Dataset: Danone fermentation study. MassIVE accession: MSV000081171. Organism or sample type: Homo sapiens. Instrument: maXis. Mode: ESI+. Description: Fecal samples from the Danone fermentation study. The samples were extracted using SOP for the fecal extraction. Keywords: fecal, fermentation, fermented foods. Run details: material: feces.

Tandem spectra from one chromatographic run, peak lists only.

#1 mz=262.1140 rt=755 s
TALL [above 30% of base peak]: 150.9833 / 165.1656 / 194.9987 / 232.0240 / 235.0506 / 239.0880 / 262.1101
MEDIUM [10-30%]: 152.9261 / 198.9725 / 222.9380

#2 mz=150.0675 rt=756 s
TALL [above 30% of base peak]: 105.0333 / 135.1053
MEDIUM [10-30%]: 132.0009 / 147.0691 / 147.8882
SHORT [below 10%]: 77.0389 / 106.0340 / 134.1002 / 136.0928

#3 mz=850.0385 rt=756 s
TALL [above 30% of base peak]: 808.0035 / 850.0486
MEDIUM [10-30%]: 245.9350 / 675.9742 / 809.0046
SHORT [below 10%]: 157.0670 / 175.9886 / 246.9200 / 286.2048 / 297.9608 / 431.9477 / 460.9940 / 523.9623 / 539.0428 / 543.9537 / 563.9693 / 631.6547 / 668.2640 / 676.9885 / 778.4622 / 807.8704 / 809.9866

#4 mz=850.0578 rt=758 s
TALL [above 30% of base peak]: 808.0025 / 850.0485
MEDIUM [10-30%]: 675.9778
SHORT [below 10%]: 175.9964 / 208.8722 / 227.9233 / 233.0886 / 245.9354 / 248.9125 / 254.9695 / 505.1082 / 543.9588 / 563.9750 / 564.1604 / 655.9788 / 661.7231 / 680.0013 / 720.9249 / 769.6417 / 807.9153 / 809.0052 / 809.9816

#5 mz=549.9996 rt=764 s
TALL [above 30% of base peak]: 337.1040 / 338.1173 / 526.9957
MEDIUM [10-30%]: 115.9677 / 133.9707 / 233.0776 / 527.4982 / 536.9971 / 537.9991 / 545.9565
SHORT [below 10%]: 107.0886 / 184.9515 / 203.0573 / 224.9166 / 234.9545 / 339.0787 / 341.9403 / 423.0595 / 494.7752 / 526.8611 / 538.9910 / 547.2946

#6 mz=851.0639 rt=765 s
TALL [above 30% of base peak]: 807.9996
MEDIUM [10-30%]: 808.9995
SHORT [below 10%]: 185.9375 / 212.9164 / 246.9169 / 247.9322 / 319.9415 / 478.0175 / 539.0327 / 543.9720 / 551.8444 / 563.9659 / 581.9174 / 610.9448 / 650.7961 / 655.9791 / 675.9162 / 675.9772 / 676.9735 / 695.9915 / 807.5402 / 809.9847

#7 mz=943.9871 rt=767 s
TALL [above 30% of base peak]: 943.9930
SHORT [below 10%]: 82.9470 / 146.9975 / 337.1111 / 374.0476 / 398.9756 / 427.0252 / 433.6773 / 449.3976 / 471.0101 / 536.2035 / 642.8833 / 695.5589 / 719.3605 / 754.1992 / 765.8116 / 788.4623 / 788.6305 / 814.1712 / 819.5621 / 843.6057 / 860.7465

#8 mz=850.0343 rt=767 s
TALL [above 30% of base peak]: 807.9998
MEDIUM [10-30%]: 543.9714 / 675.9795 / 809.0122
SHORT [below 10%]: 164.9548 / 212.9137 / 245.9404 / 247.9036 / 247.9355 / 248.9151 / 294.8412 / 299.9284 / 318.8951 / 319.9306 / 589.0475 / 590.8578 / 592.0142 / 636.3478 / 673.9049 / 676.9605 / 763.8284 / 810.0120

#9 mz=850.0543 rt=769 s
TALL [above 30% of base peak]: 807.9969 / 850.0483
MEDIUM [10-30%]: 809.0019
SHORT [below 10%]: 143.0424 / 210.9472 / 216.9544 / 245.9370 / 299.9203 / 306.0254 / 317.9411 / 348.8089 / 348.9609 / 392.2722 / 431.9579 / 456.9350 / 563.9403 / 635.9691 / 675.9764 / 693.9779 / 765.0885 / 807.8624 / 810.0256

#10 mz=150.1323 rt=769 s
TALL [above 30% of base peak]: 105.0355
MEDIUM [10-30%]: 95.0528 / 99.0037 / 135.1046
SHORT [below 10%]: 77.0399 / 131.0626 / 133.0067

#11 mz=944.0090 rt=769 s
TALL [above 30% of base peak]: 95.0123 / 125.0270 / 337.1064 / 365.1364 / 369.9986 / 475.8139 / 507.9821 / 543.7565 / 564.7905 / 601.0513 / 601.2521 / 628.7588 / 639.2594 / 664.8668 / 706.3827 / 721.9144 / 768.5789 / 778.9351 / 789.9979 / 902.0024 / 921.9975 / 940.9878

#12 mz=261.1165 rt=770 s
TALL [above 30% of base peak]: 87.0784 / 105.0312 / 113.0972 / 136.9318 / 203.0447 / 211.0193 / 234.1444
MEDIUM [10-30%]: 193.0438

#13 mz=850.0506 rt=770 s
TALL [above 30% of base peak]: 808.0032 / 850.0455
MEDIUM [10-30%]: 675.9800
SHORT [below 10%]: 212.9198 / 228.9173 / 245.9348 / 292.9951 / 319.9387 / 337.9435 / 339.9356 / 543.9299 / 543.9609 / 563.9669 / 655.9435 / 684.6708 / 694.0002 / 695.9852 / 708.8943 / 756.4769 / 807.8438 / 809.0009 / 810.0086

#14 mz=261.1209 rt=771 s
TALL [above 30% of base peak]: 105.0319 / 136.0502 / 165.0456 / 232.0166 / 237.8974

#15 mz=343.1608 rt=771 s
TALL [above 30% of base peak]: 163.0751
MEDIUM [10-30%]: 105.0336 / 164.0777
SHORT [below 10%]: 91.0535 / 105.0037 / 106.0336 / 111.0409 / 132.9893 / 149.0577 / 207.0504 / 260.9249 / 280.9054 / 283.2668 / 286.1053 / 299.0695 / 302.8932 / 303.0294 / 309.0004 / 315.9282 / 326.8736 / 341.2711

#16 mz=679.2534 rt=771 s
TALL [above 30% of base peak]: 365.1346
MEDIUM [10-30%]: 337.1018 / 366.1329
SHORT [below 10%]: 105.0428 / 245.0325 / 267.1691 / 323.7731 / 338.1136 / 340.9851 / 366.0870 / 372.9427 / 382.9586 / 400.9692 / 445.8893 / 457.0742 / 501.6597 / 528.7764 / 590.9171 / 599.9729 / 632.9877 / 635.0444 / 647.5283

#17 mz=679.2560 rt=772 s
TALL [above 30% of base peak]: 337.1050 / 365.1332 / 366.1393
MEDIUM [10-30%]: 338.1057
SHORT [below 10%]: 105.0323 / 207.1123 / 303.9255 / 337.2078 / 345.0621 / 365.0428 / 433.3041 / 436.8338 / 486.0871 / 537.1102 / 574.9764 / 585.4954 / 597.9315 / 600.0320 / 609.3966 / 627.7199 / 647.9832 / 658.9583

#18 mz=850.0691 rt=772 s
TALL [above 30% of base peak]: 808.0034
MEDIUM [10-30%]: 675.9802 / 808.9953
SHORT [below 10%]: 160.9624 / 175.9856 / 216.9601 / 245.9385 / 254.9774 / 299.9175 / 319.9305 / 402.9523 / 430.8691 / 431.9464 / 451.9503 / 543.9646 / 563.9832 / 655.9836 / 656.6455 / 660.8202 / 807.8438 / 808.9413 / 810.0042

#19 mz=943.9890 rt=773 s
TALL [above 30% of base peak]: 943.9982
MEDIUM [10-30%]: 940.9714
SHORT [below 10%]: 233.0763 / 365.1482 / 370.4367 / 436.8431 / 446.5413 / 450.5103 / 450.7619 / 493.1360 / 498.7349 / 499.0027 / 572.7564 / 622.2126 / 626.8005 / 689.4285 / 774.6843 / 822.5736 / 824.6913 / 879.6656 / 921.9898 / 941.4449

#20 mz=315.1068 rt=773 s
TALL [above 30% of base peak]: 149.0597
MEDIUM [10-30%]: 105.0325 / 150.0630

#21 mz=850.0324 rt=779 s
TALL [above 30% of base peak]: 808.0012
MEDIUM [10-30%]: 675.9816 / 809.0018
SHORT [below 10%]: 149.0564 / 175.9879 / 187.9248 / 236.9617 / 328.9641 / 365.0010 / 391.0070 / 431.9521 / 481.9722 / 523.9540 / 543.9654 / 563.9612 / 583.9745 / 637.6615 / 641.8967 / 655.9689 / 656.9894 / 714.4733 / 807.8968

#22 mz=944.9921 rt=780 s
TALL [above 30% of base peak]: 115.0380 / 271.1227 / 340.3895 / 391.4787 / 479.2267 / 488.3302 / 609.3123 / 717.8286 / 773.2246 / 829.7292 / 944.9881
MEDIUM [10-30%]: 149.0612 / 410.8431 / 456.5486 / 468.6964 / 486.1913 / 666.6284 / 703.3013 / 731.9443 / 740.1553 / 857.6802 / 943.2302

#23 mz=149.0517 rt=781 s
TALL [above 30% of base peak]: 105.0343
MEDIUM [10-30%]: 132.0072
SHORT [below 10%]: 99.0098 / 105.1219 / 106.0400 / 122.0165 / 122.0922

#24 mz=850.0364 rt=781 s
TALL [above 30% of base peak]: 808.0029 / 809.0092 / 850.0468
SHORT [below 10%]: 175.9944 / 246.9182 / 248.9156 / 266.9001 / 319.9419 / 320.9097 / 330.1970 / 453.9227 / 518.3745 / 523.9554 / 563.9690 / 575.6224 / 653.9618 / 657.9821 / 675.9802 / 695.9679 / 737.0710 / 742.9080 / 807.8730
